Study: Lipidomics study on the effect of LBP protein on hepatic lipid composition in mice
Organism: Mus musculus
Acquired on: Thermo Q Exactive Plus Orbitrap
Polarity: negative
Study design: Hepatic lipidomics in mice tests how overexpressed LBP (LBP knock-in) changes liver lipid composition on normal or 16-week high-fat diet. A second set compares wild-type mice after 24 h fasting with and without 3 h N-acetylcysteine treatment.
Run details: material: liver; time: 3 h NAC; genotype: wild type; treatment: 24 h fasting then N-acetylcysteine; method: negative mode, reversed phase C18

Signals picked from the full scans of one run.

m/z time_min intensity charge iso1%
927.679 13.73 1.0e5 - -
870.549 13.73 8.3e4 - -
761.612 13.73 6.1e4 - -
582.511 13.73 5.8e4 - -
820.614 13.76 9.2e5 1 58
774.624 13.76 7.9e5 1 50
745.646 13.76 2.4e5 1 64
806.594 13.76 1.1e5 - -
922.580 13.76 8.9e4 - -
750.662 13.76 8.1e4 - -
748.644 13.76 7.8e4 - -
747.568 13.76 5.8e4 - -
780.635 13.78 1.0e6 1 48
729.637 13.78 9.4e5 1 45
826.624 13.78 7.1e5 1 65
666.641 13.78 3.0e5 - -
751.659 13.78 2.1e5 - -
760.645 13.78 1.1e5 - -
1123.779 13.78 1.1e5 1 64
1054.785 13.78 8.9e4 1 106
784.624 13.80 1.5e5 1 43
1035.766 13.80 1.2e5 - -
680.940 13.83 2.9e5 - -
779.536 13.83 2.3e5 1 54
766.658 13.83 2.2e5 - -
718.646 13.83 2.0e5 - -
900.770 13.83 1.6e5 1 65
764.639 13.83 9.4e4 - -
769.508 13.83 9.0e4 1 69
693.594 13.83 7.9e4 - -
211.133 13.83 6.1e4 - -
1316.241 13.85 7.7e5 1 106
716.539 13.85 4.4e5 1 62
714.541 13.85 3.9e5 1 53
1306.213 13.85 3.9e5 1 109
792.602 13.85 3.4e5 1 43
928.799 13.85 3.4e5 1 78
722.630 13.85 3.0e5 - -
762.527 13.85 2.7e5 - -
775.542 13.85 2.4e5 - -
